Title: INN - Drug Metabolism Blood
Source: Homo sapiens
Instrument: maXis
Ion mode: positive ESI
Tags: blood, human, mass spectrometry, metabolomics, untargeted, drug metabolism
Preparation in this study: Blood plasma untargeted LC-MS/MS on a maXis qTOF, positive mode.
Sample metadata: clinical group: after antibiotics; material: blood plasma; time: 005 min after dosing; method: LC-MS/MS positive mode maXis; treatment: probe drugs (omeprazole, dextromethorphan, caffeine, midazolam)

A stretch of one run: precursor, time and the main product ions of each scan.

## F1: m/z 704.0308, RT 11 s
346.914;4
552.852;2
560.880;2
638.850;2
643.916;2
644.009;100
645.004;14
645.591;2
646.026;6
662.005;3

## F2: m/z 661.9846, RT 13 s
112.895;54
203.052;20
216.921;50
219.026;26
222.866;19
226.946;23
294.862;18
396.996;17
402.828;18
403.008;38
476.941;25
592.837;21
597.873;18
659.986;100

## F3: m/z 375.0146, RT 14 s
80.947;8
112.893;6
199.995;3
200.066;4
256.825;4
261.042;3
271.002;5
277.017;4
303.035;5
308.767;5
309.056;3
317.005;4
331.038;5
375.016;100

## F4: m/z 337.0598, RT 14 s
96.919;2
132.003;2
146.017;4
160.031;2
175.042;2
203.076;3
204.023;11
233.048;5
235.062;2
247.068;3
261.046;2
279.057;15
293.074;2
337.061;100

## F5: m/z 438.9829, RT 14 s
80.948;12
114.892;4
191.039;6
198.863;6
207.014;6
261.006;4
337.035;5
365.086;3
381.020;19
382.023;4
396.995;7
403.007;100
404.008;14
405.017;4

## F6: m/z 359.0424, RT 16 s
132.004;3
175.043;5
178.013;3
197.970;3
199.987;7
204.023;6
255.031;3
257.049;3
269.048;28
270.053;4
287.058;3
301.038;4
315.065;3
359.043;100

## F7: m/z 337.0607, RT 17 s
132.000;3
146.016;2
178.007;2
182.040;1
203.074;5
204.023;13
217.057;1
221.085;2
233.048;4
247.065;3
275.060;1
279.055;7
293.069;2
337.060;100

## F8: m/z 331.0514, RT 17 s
138.026;2
142.018;5
169.095;2
225.051;6
243.065;9
245.044;3
251.032;4
258.811;2
261.074;3
269.047;4
287.057;10
289.031;4
305.062;7
331.052;100

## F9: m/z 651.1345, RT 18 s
199.990;2
269.049;3
315.079;100
316.081;10
317.086;4
337.063;2
359.041;74
360.046;4
403.008;3
438.987;2
651.132;33

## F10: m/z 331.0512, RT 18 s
127.989;3
199.079;3
200.020;3
203.051;3
216.020;4
223.039;4
225.055;10
243.068;3
261.073;4
269.038;6
271.018;3
287.053;11
305.065;6
331.050;100

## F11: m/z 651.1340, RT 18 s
199.986;3
269.045;6
315.079;100
316.082;17
317.076;3
337.061;4
359.043;82
360.045;8
361.047;2
381.022;3
403.006;3
651.132;21

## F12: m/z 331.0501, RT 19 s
159.044;2
167.997;2
183.039;2
184.976;2
225.051;8
226.978;2
229.051;2
231.061;3
243.063;8
266.980;2
287.056;7
305.029;3
305.063;11
331.052;100

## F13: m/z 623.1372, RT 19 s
206.969;8
269.931;9
287.055;8
305.066;8
315.078;7
331.048;100
332.054;12
349.050;7
393.969;12
455.984;11
477.999;10
540.006;32
558.016;9
623.137;27

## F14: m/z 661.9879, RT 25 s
138.049;8
160.958;6
220.036;7
315.088;12
335.160;9
355.937;8
375.015;11
477.158;8
550.968;8
553.213;7
601.999;6
622.021;12
659.987;100
660.070;8

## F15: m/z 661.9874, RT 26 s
262.995;8
315.081;37
322.869;7
359.041;8
375.006;10
417.800;9
455.966;10
462.933;11
490.912;9
554.903;9
578.040;9
622.030;27
640.490;9
659.983;100

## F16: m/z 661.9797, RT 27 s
156.024;7
315.075;27
316.077;19
375.003;9
382.898;8
444.029;8
479.008;8
562.501;8
566.891;8
568.962;9
586.082;8
622.034;22
659.981;100
661.981;16

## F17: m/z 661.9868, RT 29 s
83.022;9
112.888;9
315.084;17
331.047;8
375.012;15
381.024;10
393.987;8
397.753;7
415.966;11
545.947;8
548.740;9
616.901;7
622.023;31
659.982;100

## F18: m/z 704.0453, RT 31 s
203.048;13
226.043;6
315.071;7
359.005;5
403.013;12
410.959;5
497.949;6
538.743;5
549.494;6
550.709;5
643.945;11
644.015;100
646.025;6
650.936;6

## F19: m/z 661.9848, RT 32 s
183.956;7
191.038;7
203.050;7
287.946;5
315.084;10
367.076;6
476.020;10
521.312;8
526.897;8
538.977;7
546.051;8
594.029;7
599.871;6
659.981;100

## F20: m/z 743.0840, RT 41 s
128.894;9
210.055;15
315.074;13
328.971;8
481.836;9
494.120;10
591.760;11
595.013;8
602.029;7
627.987;9
643.966;13
644.012;100
645.014;15
658.926;7

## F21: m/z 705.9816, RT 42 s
313.697;3
319.947;5
400.761;4
431.894;3
441.200;3
442.919;3
464.991;4
524.920;5
538.932;3
543.997;3
602.011;4
603.006;5
644.011;100
645.010;14

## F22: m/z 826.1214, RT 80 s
135.006;5
164.928;6
175.039;12
188.064;5
205.045;7
205.099;12
206.090;13
543.062;8
576.940;6
622.026;100
623.032;15
644.009;5
645.015;6
691.180;7

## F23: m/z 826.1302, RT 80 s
170.055;7
188.061;12
189.071;7
205.095;13
205.957;7
208.878;8
249.054;7
467.982;11
508.926;8
593.624;6
622.028;100
623.036;37
644.008;7
667.943;9

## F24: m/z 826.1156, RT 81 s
146.057;8
152.035;6
188.071;7
203.054;6
205.097;18
206.094;6
250.055;6
426.981;6
622.027;100
623.039;7
644.017;13
647.149;6
726.825;5
766.930;7

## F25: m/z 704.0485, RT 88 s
134.995;4
530.872;4
536.783;2
538.000;2
584.976;2
588.771;2
602.018;4
644.014;100
645.019;14
645.046;14
645.660;4
646.013;7
646.809;2

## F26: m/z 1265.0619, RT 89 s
317.203;6
580.233;13
644.014;100
645.016;28
646.010;7
831.700;9
870.720;5
902.177;10
1040.525;7
1080.474;13
1128.471;5

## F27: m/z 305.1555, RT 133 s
212.951;6
244.933;5
246.975;6
269.122;10
272.924;5
275.085;10
282.971;8
305.158;100

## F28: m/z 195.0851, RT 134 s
134.019;3
135.040;4
138.063;12
176.891;4
195.087;100

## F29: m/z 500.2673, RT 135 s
87.055;8
115.050;7
157.131;8
209.099;9
229.091;9
303.150;9
308.978;7
349.170;8
360.800;7
370.088;11
417.175;12
423.125;8
492.257;7
500.268;100

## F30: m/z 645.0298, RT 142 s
220.935;89
320.876;100
357.810;47
443.017;71
483.947;95
499.083;53
506.888;82
583.233;87
606.866;79
622.012;74
642.360;47

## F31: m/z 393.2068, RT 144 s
134.997;5
235.058;9
263.996;7
285.894;6
290.912;7
331.081;11
332.870;6
336.945;3
342.898;5
347.345;7
390.987;5
393.209;100

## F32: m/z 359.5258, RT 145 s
86.060;20
112.087;24
120.080;100
121.083;21
162.087;21
170.110;24
175.120;61
184.116;18
210.126;68
254.156;44
306.666;14
322.188;56
329.670;20
353.860;25

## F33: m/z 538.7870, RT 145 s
157.109;13
167.116;14
329.663;12
382.948;10
416.848;10
418.885;13
432.871;9
447.427;11
450.857;12
482.255;14
510.264;17
529.947;14
537.278;11
538.790;100

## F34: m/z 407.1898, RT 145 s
86.088;7
159.097;8
231.113;10
271.183;8
288.201;18
290.993;7
303.172;7
323.190;7
349.188;10
363.001;7
378.893;7
388.987;7
390.206;10
407.188;100

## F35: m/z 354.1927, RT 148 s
120.079;100
175.117;18
176.107;10
190.104;10
195.108;11
210.122;31
264.154;26
293.028;12
305.160;15
306.163;14
317.162;10
321.667;14
322.185;38
348.187;10

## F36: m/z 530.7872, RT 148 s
120.080;2
185.125;4
190.097;2
194.129;2
202.083;3
262.152;3
350.908;3
404.707;3
452.734;3
501.271;3
522.285;4
522.612;3
522.778;5
530.787;100

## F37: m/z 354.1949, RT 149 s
120.079;100
121.081;38
157.104;33
162.118;35
175.117;31
210.127;55
217.131;59
254.151;42
264.159;34
305.156;53
306.156;23
321.675;50
322.185;63
351.212;24

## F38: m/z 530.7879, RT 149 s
166.061;5
175.120;8
216.087;8
238.135;6
244.081;6
260.143;5
390.211;6
399.832;6
402.216;7
436.197;6
453.231;6
522.782;21
523.273;7
530.786;100

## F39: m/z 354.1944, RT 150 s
120.080;100
121.079;15
157.105;12
176.109;13
210.124;60
245.135;13
259.151;19
278.152;13
305.154;16
306.161;11
321.667;23
322.179;18
322.210;13
349.196;12

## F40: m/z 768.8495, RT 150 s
145.060;13
175.118;12
187.069;9
445.248;13
574.298;15
614.198;12
632.216;15
633.216;12
645.322;24
676.301;11
758.410;35
758.461;9
759.846;16
768.855;100

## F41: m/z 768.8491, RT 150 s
175.116;6
275.108;8
331.126;6
445.254;17
446.253;7
574.300;13
632.232;6
645.333;22
646.335;6
675.826;10
676.323;7
759.837;7
763.439;7
768.850;100

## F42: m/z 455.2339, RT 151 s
85.084;16
110.071;37
235.125;10
257.136;24
285.130;19
286.144;11
295.144;16
314.175;17
332.205;10
346.819;14
352.999;10
361.807;12
433.208;10
455.234;100

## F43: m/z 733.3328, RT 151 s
136.078;18
182.079;29
187.071;13
193.098;15
239.105;28
259.103;9
353.141;15
389.126;11
575.283;11
645.340;15
646.337;9
715.558;9
724.826;9
733.334;100

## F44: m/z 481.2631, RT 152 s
168.938;8
304.860;8
313.935;7
316.988;4
339.991;5
379.266;9
393.013;4
399.129;5
418.838;6
420.906;10
424.931;4
443.163;5
451.769;4
481.262;100

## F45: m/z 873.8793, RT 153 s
213.096;8
364.171;8
613.167;8
625.893;7
674.315;12
674.361;8
722.271;7
740.372;8
777.052;7
786.030;7
795.328;8
804.411;7
805.886;7
873.882;100

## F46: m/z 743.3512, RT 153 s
149.020;55
185.055;58
259.096;78
344.122;60
423.110;57
425.734;60
481.747;57
556.722;74
680.852;60
685.844;58
707.869;68
737.990;65
738.321;100
740.035;63

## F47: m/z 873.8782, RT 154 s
282.221;9
307.263;12
309.116;9
337.147;10
369.201;10
400.923;9
440.243;9
481.156;10
510.239;11
566.754;10
625.763;11
740.285;23
865.854;18
873.880;100

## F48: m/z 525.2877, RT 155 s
159.112;4
214.910;6
250.957;10
266.920;7
300.145;7
303.124;7
318.867;5
324.852;6
404.935;5
424.851;7
479.930;7
494.894;8
499.138;5
525.282;100

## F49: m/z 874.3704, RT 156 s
80.947;11
82.945;8
253.107;16
258.953;7
413.239;15
644.008;23
655.368;7
704.706;7
792.645;8
826.586;7
828.583;7
871.957;7
872.479;8
874.377;100

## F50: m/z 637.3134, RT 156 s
157.135;100
166.089;19
185.129;28
404.199;31
437.221;29
560.754;18
591.283;25
615.297;17
632.809;41
633.065;35
633.311;39
633.598;18
634.897;21
635.473;19

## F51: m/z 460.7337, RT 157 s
93.975;6
171.078;6
209.134;11
210.135;8
263.138;100
264.142;25
320.662;10
326.975;7
355.686;7
369.187;21
378.199;9
396.234;6
408.208;6
460.734;24

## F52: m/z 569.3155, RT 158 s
135.123;5
149.020;9
220.942;9
328.995;6
334.857;5
357.928;7
392.875;7
426.914;7
429.171;8
440.886;5
442.814;12
468.793;6
549.185;7
569.317;100

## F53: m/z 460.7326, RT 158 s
254.158;9
263.139;100
264.139;10
307.154;8
329.668;12
340.863;7
342.879;7
360.691;8
369.702;10
378.693;24
432.223;15
434.664;9
452.227;17
460.729;16

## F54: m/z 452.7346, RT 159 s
120.078;6
141.181;5
261.100;6
263.053;5
263.138;100
264.145;21
278.144;4
350.167;11
351.155;5
361.192;11
370.185;7
380.238;5
408.237;4
452.736;5

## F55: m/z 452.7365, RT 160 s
120.079;8
254.159;7
263.138;100
264.142;13
312.666;8
313.163;7
350.173;13
351.178;7
361.188;7
370.199;10
370.697;6
408.236;8
443.728;7
452.737;19

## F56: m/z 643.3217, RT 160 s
173.126;61
192.959;11
201.123;100
202.128;20
287.148;12
311.162;12
401.207;14
542.924;11
554.963;13
566.272;13
581.276;18
602.022;14
612.336;11
625.815;11

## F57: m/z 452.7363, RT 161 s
120.077;6
157.100;5
254.160;5
263.138;100
264.139;14
312.659;5
321.669;5
347.189;4
350.172;10
361.191;11
370.197;18
416.225;5
444.232;5
452.737;20

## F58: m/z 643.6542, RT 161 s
173.127;100
201.122;49
272.156;22
357.179;25
404.204;28
450.242;22
451.226;25
498.091;21
511.788;22
553.600;21
576.619;21
624.086;29
640.317;26
643.653;22

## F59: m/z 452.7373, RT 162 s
120.079;12
237.134;5
254.157;11
263.136;100
264.145;16
350.172;13
356.203;6
361.200;15
370.194;15
370.698;6
372.193;5
380.234;6
408.230;5
452.738;15

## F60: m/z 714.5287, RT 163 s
110.071;35
132.980;19
181.987;24
263.137;30
264.140;28
577.270;25
606.822;21
683.454;30
685.848;21
696.398;20
704.605;34
711.535;24
711.858;23
714.524;100
